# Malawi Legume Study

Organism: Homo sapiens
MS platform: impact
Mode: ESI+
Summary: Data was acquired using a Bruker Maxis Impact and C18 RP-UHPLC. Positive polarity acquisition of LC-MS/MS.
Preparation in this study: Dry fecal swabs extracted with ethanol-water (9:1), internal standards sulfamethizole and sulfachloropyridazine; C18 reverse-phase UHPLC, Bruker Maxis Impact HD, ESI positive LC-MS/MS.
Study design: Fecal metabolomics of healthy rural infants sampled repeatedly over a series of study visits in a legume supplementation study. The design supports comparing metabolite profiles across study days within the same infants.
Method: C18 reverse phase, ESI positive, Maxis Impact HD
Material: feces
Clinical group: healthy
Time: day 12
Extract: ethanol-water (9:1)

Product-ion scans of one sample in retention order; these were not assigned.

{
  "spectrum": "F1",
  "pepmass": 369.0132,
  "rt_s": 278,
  "peaks": [[229.9178, 999], [254.9231, 919], [367.3395, 902], [297.9836, 854], [212.9044, 644], [113.0343, 548], [247.9257, 548], [328.9996, 548], [309.0360, 516], [324.1349, 500], [325.0779, 483], [117.0999, 467], [213.9622, 435], [287.9378, 435]]
}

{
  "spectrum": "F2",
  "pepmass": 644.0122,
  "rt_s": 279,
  "peaks": [[644.0103, 999], [640.9872, 124], [102.0688, 104], [602.0287, 101], [499.9966, 77], [395.9657, 60], [480.6901, 60], [553.0466, 60], [567.0089, 60], [593.1744, 59], [357.2693, 56], [358.4070, 56], [612.0319, 54], [597.9524, 53]]
}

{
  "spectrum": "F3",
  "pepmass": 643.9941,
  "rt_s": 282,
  "peaks": [[641.0116, 999], [168.1049, 588], [177.1080, 402], [234.1533, 333], [556.9626, 323], [613.2689, 323], [602.0250, 313], [581.6711, 294], [119.1003, 284], [164.0990, 284], [618.9890, 284], [490.7258, 264], [175.0714, 255], [584.0169, 255]]
}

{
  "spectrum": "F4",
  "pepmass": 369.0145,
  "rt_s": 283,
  "peaks": [[338.6946, 999], [229.9165, 978], [337.7120, 914], [349.0133, 893], [184.9622, 829], [367.2919, 829], [290.9276, 808], [313.9446, 786], [325.3864, 680], [343.4068, 680], [205.9584, 659], [320.1576, 659], [355.9515, 617], [264.2722, 595]]
}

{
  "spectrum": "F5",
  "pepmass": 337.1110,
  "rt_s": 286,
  "peaks": [[196.0678, 999], [331.2245, 962], [207.0144, 925], [335.2217, 925], [279.1100, 851], [330.1892, 851], [292.9147, 814], [228.8544, 777], [307.1410, 777], [335.3000, 777], [216.1572, 740], [275.9727, 740], [209.1515, 703], [266.9949, 703]]
}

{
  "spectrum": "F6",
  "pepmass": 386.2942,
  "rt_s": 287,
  "peaks": [[361.3043, 999], [356.9890, 856], [351.0284, 832], [343.0108, 809], [160.9809, 785], [163.1535, 761], [353.0037, 761], [339.0294, 737], [384.2794, 737], [135.1136, 714], [265.0202, 714], [159.0341, 690], [85.0297, 666], [154.9370, 666]]
}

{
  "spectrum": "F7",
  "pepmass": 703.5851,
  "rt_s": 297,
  "peaks": [[184.0708, 999], [644.0109, 288], [703.5867, 170], [403.0303, 125], [665.0422, 123], [697.7944, 96], [340.8453, 83], [534.1182, 72], [580.0583, 65], [226.9493, 63], [509.2652, 63], [185.0806, 60], [624.0195, 60], [188.9143, 58]]
}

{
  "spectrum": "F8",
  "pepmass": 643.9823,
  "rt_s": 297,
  "peaks": [[580.4899, 999], [516.9437, 826], [399.0467, 807], [596.9388, 807], [542.0509, 768], [557.1094, 768], [133.0879, 653], [80.0585, 634], [151.0328, 634], [511.2810, 615], [302.1576, 576], [308.0008, 576], [462.7136, 576], [159.1023, 557]]
}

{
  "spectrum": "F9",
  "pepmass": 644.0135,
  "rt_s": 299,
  "peaks": [[644.0065, 999], [641.0040, 122], [602.0314, 73], [302.8290, 57], [642.3715, 51], [155.0940, 50], [642.3082, 48], [544.0312, 47], [534.4588, 46], [195.0423, 44], [641.9379, 43], [88.0123, 42], [408.8038, 40], [219.0883, 39]]
}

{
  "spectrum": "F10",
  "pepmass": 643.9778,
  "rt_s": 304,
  "peaks": [[640.9954, 999], [641.3034, 363], [413.9691, 355], [483.0152, 322], [307.8610, 305], [572.0404, 297], [602.0056, 289], [195.0214, 272], [528.0766, 272], [171.0837, 264], [346.0669, 264], [175.1090, 256], [549.2657, 256], [508.5204, 248]]
}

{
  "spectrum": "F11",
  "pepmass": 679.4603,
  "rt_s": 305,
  "peaks": [[679.4667, 999], [184.0707, 139], [538.5229, 139], [661.3504, 135], [313.0564, 122], [419.8186, 112], [505.4822, 108], [155.0943, 105], [271.1947, 105], [610.0872, 105], [253.0641, 102], [395.9716, 102], [520.3370, 102], [266.2770, 98]]
}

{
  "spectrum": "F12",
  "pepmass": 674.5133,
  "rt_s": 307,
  "peaks": [[674.5107, 999], [349.2563, 942], [598.6068, 886], [332.1805, 867], [553.9252, 829], [117.0853, 679], [117.9953, 659], [606.9497, 659], [155.0939, 622], [445.2733, 622], [627.0190, 603], [207.9850, 584], [231.0498, 565], [403.0083, 565]]
}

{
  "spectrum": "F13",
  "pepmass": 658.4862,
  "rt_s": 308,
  "peaks": [[175.1311, 999], [233.1664, 366], [117.0927, 345], [291.2150, 207], [641.0067, 157], [118.0745, 102], [536.2487, 102], [617.0640, 92], [208.1231, 89], [136.1052, 86], [530.1388, 86], [119.0959, 81], [176.1356, 81], [523.3901, 81]]
}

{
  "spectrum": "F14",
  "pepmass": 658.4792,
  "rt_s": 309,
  "peaks": [[117.0906, 999], [175.1305, 897], [233.1717, 290], [349.2552, 255], [299.1464, 198], [291.2082, 188], [658.4859, 188], [400.0302, 153], [603.2719, 128], [118.0929, 124], [536.2324, 121], [589.2523, 121], [398.9801, 115], [369.0840, 112]]
}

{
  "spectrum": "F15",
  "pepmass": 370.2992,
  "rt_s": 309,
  "peaks": [[370.2982, 999], [349.0043, 727], [368.2783, 719], [85.0316, 692], [348.0078, 587], [246.9192, 543], [247.9317, 464], [360.0079, 438], [338.9926, 368], [317.9914, 333], [333.9586, 333], [348.7605, 315], [358.0085, 298], [169.1736, 289]]
}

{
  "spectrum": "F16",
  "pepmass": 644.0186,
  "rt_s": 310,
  "peaks": [[644.0109, 999], [339.2026, 146], [90.8640, 126], [587.3912, 112], [228.0575, 101], [529.2721, 101], [543.7028, 101], [462.0560, 95], [367.1841, 93], [449.2631, 93], [602.0291, 93], [83.0135, 90], [80.0576, 87], [211.0027, 84]]
}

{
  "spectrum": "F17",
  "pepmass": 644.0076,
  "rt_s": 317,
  "peaks": [[644.0107, 999], [641.5004, 107], [602.0328, 104], [543.9698, 72], [477.3958, 70], [641.3917, 65], [609.0197, 63], [124.0796, 62], [460.8015, 62], [603.7974, 55], [305.1746, 53], [407.0343, 52], [330.6848, 50], [366.9358, 50]]
}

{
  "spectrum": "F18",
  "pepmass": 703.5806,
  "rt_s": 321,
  "peaks": [[184.0709, 999], [644.0159, 121], [185.0741, 81], [124.9961, 68], [427.1067, 39], [645.0082, 38], [99.9688, 33], [622.0414, 32], [647.8857, 31]]
}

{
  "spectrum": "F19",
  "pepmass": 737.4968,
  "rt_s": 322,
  "peaks": [[737.5003, 999], [373.9472, 118], [395.3686, 114], [400.0800, 105], [86.0986, 96], [80.9472, 90], [232.0468, 90], [338.9895, 90], [458.1743, 90], [184.0764, 87], [431.1301, 84], [635.3447, 84], [363.1824, 80], [339.1097, 74]]
}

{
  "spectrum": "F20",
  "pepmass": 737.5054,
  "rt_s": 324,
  "peaks": [[737.5015, 999], [349.1466, 26], [472.9348, 26], [519.2097, 24], [678.1609, 24], [407.9455, 23], [365.1841, 22], [509.0483, 21], [718.2192, 19], [156.9575, 18], [668.1398, 17], [686.4429, 17], [715.0612, 17], [184.0727, 17]]
}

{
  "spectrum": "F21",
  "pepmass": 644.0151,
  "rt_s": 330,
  "peaks": [[644.0130, 999], [581.8196, 104], [603.0659, 96], [581.1118, 93], [485.5055, 90], [298.3595, 88], [598.1509, 88], [236.9197, 85], [509.4963, 85], [436.0883, 77], [316.7967, 71], [214.0567, 66], [239.0206, 66], [288.8397, 66]]
}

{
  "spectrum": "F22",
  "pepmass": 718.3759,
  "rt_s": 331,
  "peaks": [[718.3798, 999], [388.0976, 573], [317.0510, 157], [173.0168, 117], [570.9127, 112], [226.0416, 104], [304.0495, 104], [314.9876, 104], [552.8093, 99], [350.9209, 93], [698.2872, 91], [233.1677, 88], [281.0397, 88], [292.0679, 88]]
}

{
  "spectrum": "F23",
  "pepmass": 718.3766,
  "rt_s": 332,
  "peaks": [[718.3785, 999], [388.0972, 418], [103.0405, 160], [184.0710, 94], [715.5665, 89], [371.0716, 82], [370.0961, 78], [642.8064, 78], [146.0848, 73], [207.7778, 73], [226.0472, 69], [268.9346, 69], [318.0750, 69], [375.0190, 66]]
}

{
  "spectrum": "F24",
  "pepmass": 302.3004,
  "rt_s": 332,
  "peaks": [[282.2772, 999], [283.2770, 260], [284.2885, 239], [252.2679, 185], [302.3034, 161], [264.2647, 115], [111.1202, 71], [254.2872, 64], [285.2692, 59], [285.2951, 58], [97.1031, 56], [240.2605, 54], [282.1108, 53], [278.9669, 51]]
}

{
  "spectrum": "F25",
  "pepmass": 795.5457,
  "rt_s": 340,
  "peaks": [[795.5435, 999], [435.2718, 35], [438.7504, 30], [186.0408, 29], [536.4833, 28], [436.2323, 27], [674.4764, 27], [678.1096, 27], [577.0179, 26], [593.1338, 26], [162.9997, 25], [623.6409, 25], [729.9441, 25], [732.2073, 25]]
}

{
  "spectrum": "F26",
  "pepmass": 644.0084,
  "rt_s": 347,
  "peaks": [[644.0100, 999], [317.0562, 191], [598.2106, 182], [539.2740, 144], [642.2688, 144], [171.0001, 140], [216.1046, 137], [99.0452, 134], [541.3872, 118], [281.0369, 115], [557.2847, 115], [91.0567, 112], [144.0796, 102], [328.0075, 102]]
}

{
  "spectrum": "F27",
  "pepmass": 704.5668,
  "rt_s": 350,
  "peaks": [[184.0719, 999], [185.0753, 69], [644.0116, 63]]
}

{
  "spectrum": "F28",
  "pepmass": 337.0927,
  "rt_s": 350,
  "peaks": [[327.1296, 999], [287.9629, 820], [332.2149, 743], [249.0585, 692], [168.8662, 640], [125.0210, 589], [314.1963, 589], [136.9330, 564], [186.9188, 512], [320.2407, 512], [335.1930, 487], [256.8937, 461], [209.1847, 435], [212.2385, 410]]
}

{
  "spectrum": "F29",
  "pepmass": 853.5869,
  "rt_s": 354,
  "peaks": [[853.5934, 999], [796.5281, 102], [204.0913, 99], [444.1246, 99], [455.7550, 85], [716.3054, 80], [237.1453, 77], [367.1577, 75], [696.2755, 75], [826.6194, 75], [353.1754, 70], [516.7999, 70], [851.9635, 70], [255.0183, 67]]
}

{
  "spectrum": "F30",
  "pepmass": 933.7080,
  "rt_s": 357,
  "peaks": [[355.2137, 999], [635.4557, 894], [337.2036, 527], [636.4594, 358], [356.2165, 192], [637.4609, 84], [338.2073, 79], [373.2261, 78], [319.1922, 72], [261.0981, 66], [343.2170, 56], [243.0878, 45]]
}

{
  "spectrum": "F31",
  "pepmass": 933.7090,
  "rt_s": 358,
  "peaks": [[635.4551, 999], [355.2141, 809], [337.2046, 374], [636.4599, 310], [356.2148, 115], [637.4634, 88], [319.1923, 87], [373.2222, 69], [338.2093, 62], [343.2200, 50], [261.1017, 43], [243.0856, 37]]
}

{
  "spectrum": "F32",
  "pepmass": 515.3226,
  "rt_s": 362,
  "peaks": [[515.3224, 999], [184.0703, 135], [391.0770, 89], [371.4295, 82], [379.0337, 82], [236.0630, 79], [243.0913, 72], [123.1182, 67], [390.8583, 67], [242.2769, 63], [264.2616, 63], [322.9111, 63], [404.4498, 63], [149.0587, 60]]
}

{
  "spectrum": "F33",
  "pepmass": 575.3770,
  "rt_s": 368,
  "peaks": [[575.3757, 999], [313.2769, 698], [515.3081, 206], [314.2859, 194], [184.0723, 172], [534.2850, 172], [518.3076, 160], [313.2122, 157], [531.2830, 148], [331.2144, 129], [515.3387, 123], [555.3069, 123], [287.8882, 117], [246.9199, 105]]
}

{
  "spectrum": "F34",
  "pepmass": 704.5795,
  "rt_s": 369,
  "peaks": [[184.0720, 999], [704.5793, 112], [185.0739, 40], [125.0002, 32]]
}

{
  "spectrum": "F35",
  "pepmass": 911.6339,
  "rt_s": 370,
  "peaks": [[911.6301, 999], [653.3483, 97], [603.0176, 91], [372.2566, 73], [290.2022, 61], [157.1289, 59], [694.7128, 59], [907.5438, 59], [104.1073, 57], [303.1167, 54], [499.2308, 54], [783.1532, 54], [823.4429, 54], [876.4279, 54]]
}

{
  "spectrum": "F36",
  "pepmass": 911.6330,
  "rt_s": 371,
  "peaks": [[911.6367, 999], [709.2216, 112], [725.3070, 89], [215.1389, 82], [192.9625, 76], [299.2169, 76], [333.0319, 76], [607.2009, 76], [640.6403, 76], [263.2265, 74], [599.6693, 74], [150.0633, 69], [472.4225, 69], [475.6550, 69]]
}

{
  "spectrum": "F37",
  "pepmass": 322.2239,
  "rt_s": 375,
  "peaks": [[322.2241, 999], [217.1286, 820], [112.0289, 406], [303.1821, 309], [223.0475, 204], [285.1648, 165], [130.9994, 133], [149.0096, 129], [95.0877, 118], [285.2455, 90], [121.0349, 88], [85.1027, 64], [304.1848, 58], [212.2046, 53]]
}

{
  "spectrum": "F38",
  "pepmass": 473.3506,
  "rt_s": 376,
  "peaks": [[322.2262, 999], [322.7261, 461], [112.0290, 232], [223.0470, 151], [217.1270, 118], [303.1819, 118], [323.2332, 74], [359.2116, 59], [377.2190, 55], [473.3472, 48], [131.0023, 36], [395.2491, 35], [267.1562, 34], [360.2155, 32]]
}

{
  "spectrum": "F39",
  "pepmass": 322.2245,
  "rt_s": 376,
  "peaks": [[322.2267, 999], [217.1257, 579], [112.0291, 464], [303.1870, 258], [121.0325, 205], [223.0462, 121], [131.0005, 118], [167.0250, 74], [149.0106, 73], [99.1213, 67], [169.0150, 53], [304.1947, 53], [320.2386, 53], [99.0205, 51]]
}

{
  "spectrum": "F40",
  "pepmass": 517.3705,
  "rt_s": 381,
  "peaks": [[517.3718, 999], [184.0735, 184], [408.2851, 79], [265.0023, 75], [421.0840, 71], [312.1976, 68], [460.2096, 68], [339.2839, 64], [515.3110, 62], [104.1084, 60], [176.8931, 60], [253.0624, 58], [329.2034, 58], [458.7300, 58]]
}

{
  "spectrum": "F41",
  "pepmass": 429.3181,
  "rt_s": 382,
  "peaks": [[429.3166, 999], [427.3595, 200], [388.2024, 104], [339.2244, 101], [85.0296, 89], [165.0927, 89], [339.2932, 89], [95.0832, 74], [144.1053, 72], [287.0629, 67], [222.9906, 62], [129.0334, 59], [191.1812, 59], [379.6928, 57]]
}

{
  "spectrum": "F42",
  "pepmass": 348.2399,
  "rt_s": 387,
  "peaks": [[348.2451, 999], [230.1322, 394], [311.1885, 301], [112.0286, 168], [83.0893, 145], [167.0215, 130], [293.1731, 116], [184.0732, 107], [311.2541, 101], [109.0982, 96], [329.2664, 90], [287.1713, 84], [219.1240, 81], [231.1395, 81]]
}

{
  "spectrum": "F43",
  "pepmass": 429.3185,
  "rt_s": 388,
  "peaks": [[429.3161, 999], [427.3657, 203], [85.0337, 149], [426.3592, 117], [225.9388, 95], [390.0515, 81], [240.1019, 78], [384.0966, 78], [85.1029, 68], [302.2537, 68], [269.9235, 66], [409.3380, 66], [308.1930, 64], [80.9526, 61]]
}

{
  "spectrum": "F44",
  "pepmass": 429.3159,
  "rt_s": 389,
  "peaks": [[429.3195, 999], [427.3608, 234], [396.2477, 142], [83.0851, 139], [85.0307, 136], [271.9309, 110], [397.7988, 104], [133.0797, 98], [265.2696, 95], [426.3531, 83], [420.2032, 77], [132.9883, 74], [153.0913, 74], [309.2741, 68]]
}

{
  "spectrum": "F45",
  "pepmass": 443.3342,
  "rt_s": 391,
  "peaks": [[443.3333, 999], [441.2199, 108], [252.0423, 81], [214.0169, 74], [181.1206, 71], [385.2562, 69], [426.2743, 64], [222.9356, 61], [311.1422, 61], [340.0953, 61], [408.8027, 61], [204.9859, 59], [203.1112, 56], [403.2256, 56]]
}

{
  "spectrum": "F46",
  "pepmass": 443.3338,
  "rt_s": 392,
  "peaks": [[443.3312, 999], [331.2175, 119], [331.9303, 116], [160.9739, 91], [239.2274, 91], [186.0601, 79], [210.9653, 73], [355.1523, 73], [365.2121, 67], [281.1521, 64], [301.1862, 61], [271.9257, 58], [300.1348, 58], [441.3085, 58]]
}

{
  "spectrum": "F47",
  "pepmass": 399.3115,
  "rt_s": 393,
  "peaks": [[399.3081, 999], [115.9634, 196], [310.3044, 171], [337.2096, 164], [302.1385, 104], [348.1506, 104], [133.9697, 81], [343.2289, 81], [376.2330, 75], [315.1523, 69], [371.2735, 65], [323.1374, 60], [377.7634, 60], [144.1010, 58]]
}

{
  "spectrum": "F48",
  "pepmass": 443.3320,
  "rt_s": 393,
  "peaks": [[443.3328, 999], [154.9436, 104], [241.0831, 73], [291.1310, 73], [262.2285, 70], [339.0616, 68], [246.9463, 65], [295.1354, 65], [317.9813, 60], [400.2375, 60], [127.1488, 55], [313.2148, 55], [248.0023, 52], [263.1936, 52]]
}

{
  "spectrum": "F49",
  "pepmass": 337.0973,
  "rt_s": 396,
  "peaks": [[337.1013, 999], [318.9836, 105], [319.2902, 89], [125.0278, 74], [260.9270, 65], [325.7315, 62], [223.0773, 59], [254.9240, 59], [169.1571, 52], [319.1971, 52]]
}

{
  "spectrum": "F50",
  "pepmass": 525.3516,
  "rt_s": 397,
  "peaks": [[525.3480, 999], [184.0733, 237], [341.3051, 218], [339.2932, 109], [340.2925, 98], [173.0196, 95], [342.3088, 95], [252.1475, 93], [523.3459, 88], [88.0382, 79], [341.4074, 77], [133.0733, 74], [301.0487, 74], [247.0867, 70]]
}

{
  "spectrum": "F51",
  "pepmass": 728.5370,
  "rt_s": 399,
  "peaks": [[377.2653, 999], [374.2575, 526], [374.7592, 221], [551.3981, 169], [378.2685, 152], [337.2046, 113], [243.1414, 100], [551.8998, 93], [375.2617, 72], [206.1239, 41], [552.3982, 40], [131.0013, 37], [197.1196, 30]]
}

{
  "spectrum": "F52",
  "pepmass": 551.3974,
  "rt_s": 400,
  "peaks": [[374.2570, 999], [374.7595, 355], [337.2032, 199], [197.1194, 103], [131.0023, 100], [206.1228, 90], [375.2595, 88], [149.0123, 72], [376.2620, 62], [243.1419, 58], [263.2386, 51], [338.2028, 49], [319.1957, 46], [167.0224, 38]]
}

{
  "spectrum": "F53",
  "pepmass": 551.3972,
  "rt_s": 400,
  "peaks": [[374.2589, 999], [374.7592, 741], [337.2045, 231], [548.4013, 170], [197.1228, 160], [375.2581, 119], [548.9092, 119], [371.2603, 117], [149.0133, 93], [130.9987, 80], [374.2056, 77], [356.2144, 67], [338.2120, 63], [376.2579, 63]]
}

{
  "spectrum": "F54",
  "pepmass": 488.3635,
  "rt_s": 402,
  "peaks": [[488.3654, 999], [314.2766, 115], [204.9615, 90], [468.3400, 90], [319.3012, 87], [111.0161, 84], [327.1864, 81], [313.2846, 76], [114.9276, 65], [302.1035, 65], [387.2153, 62], [459.7777, 62], [217.1949, 56], [274.9345, 56]]
}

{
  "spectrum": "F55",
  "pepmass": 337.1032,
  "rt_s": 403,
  "peaks": [[337.1034, 999], [223.1568, 76], [287.0975, 73], [335.1064, 59], [104.9937, 56], [208.8755, 56], [189.1684, 51], [315.0639, 51], [236.8657, 47], [185.0043, 44], [185.0705, 44], [295.7086, 44], [151.1058, 42], [241.0851, 39]]
}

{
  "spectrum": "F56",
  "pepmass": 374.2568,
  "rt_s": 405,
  "peaks": [[374.2563, 999], [337.2047, 248], [243.1423, 210], [167.0230, 134], [131.0012, 126], [348.6979, 122], [338.1684, 118], [222.2651, 109], [320.2073, 109], [79.0559, 101], [195.1236, 101], [208.9662, 97], [372.3057, 97], [154.9371, 92]]
}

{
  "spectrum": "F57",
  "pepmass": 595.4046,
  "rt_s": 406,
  "peaks": [[335.1898, 999], [317.1791, 935], [336.1883, 350], [184.0718, 82], [358.2010, 69], [317.1088, 67], [326.3792, 67], [353.2011, 67], [380.2628, 55], [448.7389, 55], [215.0196, 53], [317.0071, 53], [167.0388, 51], [308.0148, 51]]
}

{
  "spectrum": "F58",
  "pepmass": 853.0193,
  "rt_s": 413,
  "peaks": [[204.0871, 999], [186.0728, 396], [126.0551, 356], [512.1948, 339], [366.1433, 307], [144.0642, 304], [168.0622, 277], [265.2710, 266], [648.6265, 263], [350.1414, 220], [264.2631, 187], [138.0496, 160], [649.6303, 141], [205.1032, 130]]
}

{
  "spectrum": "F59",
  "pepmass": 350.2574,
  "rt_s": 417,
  "peaks": [[350.2592, 999], [112.0284, 520], [231.1447, 355], [131.0025, 247], [223.0463, 170], [331.2107, 154], [121.0340, 118], [149.0102, 109], [313.2062, 99], [332.2198, 72], [239.2359, 68], [184.0728, 53], [295.1899, 47], [97.1098, 46]]
}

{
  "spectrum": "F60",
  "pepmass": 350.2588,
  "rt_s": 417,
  "peaks": [[231.1466, 999], [112.0306, 751], [239.2364, 634], [313.2773, 627], [223.0462, 606], [184.0721, 593], [331.2125, 551], [167.0241, 537], [149.0114, 517], [264.2615, 510], [256.2647, 365], [203.0229, 344], [141.0403, 275], [160.0579, 262]]
}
